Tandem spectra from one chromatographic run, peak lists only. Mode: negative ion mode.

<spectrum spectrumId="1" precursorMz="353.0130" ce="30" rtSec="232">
<mass_to_charge>111.0443 127.0392 133.0340 134.0374 135.0446 155.0353 173.0451 179.0354 191.0558</mass_to_charge>
<intensity>5 6 3 5 66 3 18 30 100</intensity>
</spectrum>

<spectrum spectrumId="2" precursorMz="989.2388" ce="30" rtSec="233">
<mass_to_charge>353.0889 515.1202 515.2558 516.1260</mass_to_charge>
<intensity>47 100 4 5</intensity>
</spectrum>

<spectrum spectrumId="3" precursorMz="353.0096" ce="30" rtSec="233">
<mass_to_charge>127.0403 134.0363 135.0448 137.0231 161.0242 173.0453 179.0350 191.0563</mass_to_charge>
<intensity>5 7 91 6 4 32 39 100</intensity>
</spectrum>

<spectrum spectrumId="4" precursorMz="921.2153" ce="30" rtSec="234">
<mass_to_charge>405.0872 515.1229 516.1265</mass_to_charge>
<intensity>100 9 3</intensity>
</spectrum>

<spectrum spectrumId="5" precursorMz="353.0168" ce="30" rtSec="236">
<mass_to_charge>135.0449 173.0455 179.0342 191.0563</mass_to_charge>
<intensity>63 32 27 100</intensity>
</spectrum>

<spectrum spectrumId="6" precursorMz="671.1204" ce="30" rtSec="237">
<mass_to_charge>135.0439 173.0457 179.0348 191.0559 191.2303 216.0131 247.0546 260.0009 273.0346 291.0449 317.0231 335.0356 335.0784 353.0882 405.0854 465.0991 509.0877 515.1185 671.1168</mass_to_charge>
<intensity>4 52 23 33 4 14 32 7 100 26 5 33 17 38 10 9 21 17 12</intensity>
</spectrum>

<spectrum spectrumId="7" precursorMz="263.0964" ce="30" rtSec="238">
<mass_to_charge>133.0689</mass_to_charge>
<intensity>100</intensity>
</spectrum>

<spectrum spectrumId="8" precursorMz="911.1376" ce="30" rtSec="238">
<mass_to_charge>315.0510 395.0086 515.1180</mass_to_charge>
<intensity>26 100 4</intensity>
</spectrum>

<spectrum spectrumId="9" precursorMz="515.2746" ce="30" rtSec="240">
<mass_to_charge>135.0447 137.0240 155.0346 161.0239 173.0453 179.0347 191.0560 353.0880</mass_to_charge>
<intensity>22 3 5 5 100 93 64 32</intensity>
</spectrum>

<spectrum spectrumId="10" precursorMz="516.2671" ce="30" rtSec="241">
<mass_to_charge>135.0449 136.0485 155.0347 156.0375 161.0243 173.0453 174.0486 179.0348 180.0386 191.0562 192.0595 336.0795 353.0875 354.0921</mass_to_charge>
<intensity>22 11 4 3 4 100 39 82 42 66 23 3 13 27</intensity>
</spectrum>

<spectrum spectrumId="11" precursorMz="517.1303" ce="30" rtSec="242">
<mass_to_charge>133.0296 135.0452 161.0242 173.0455 174.0493 175.0504 179.0347 179.1160 180.0380 181.0389 191.0558 192.0596 193.0611 353.0889 354.0894 355.0931 473.1471</mass_to_charge>
<intensity>12 12 100 28 10 10 34 3 14 9 18 7 7 4 4 8 15</intensity>
</spectrum>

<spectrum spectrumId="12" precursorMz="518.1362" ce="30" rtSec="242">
<mass_to_charge>133.0286 134.0340 135.0457 161.0241 162.0275 173.0440 174.0485 175.0484 179.0341 180.0382 474.1501</mass_to_charge>
<intensity>20 10 9 100 57 12 13 10 20 14 13</intensity>
</spectrum>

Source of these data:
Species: Ipomoea batatas
Acquired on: Shimadzu LCMS-9030
Study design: Leaf metabolite profiles of four sweet potato cultivars grown in a randomized block trial in South Africa were compared by untargeted LC-MS. The aim was to find biochemical differences between cultivars.
Sample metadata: method: reversed-phase C18, negative mode, Shimadzu LCMS-9030 qTOF; strain: Bellevue; extract: 80% methanol; material: leaves
Dataset: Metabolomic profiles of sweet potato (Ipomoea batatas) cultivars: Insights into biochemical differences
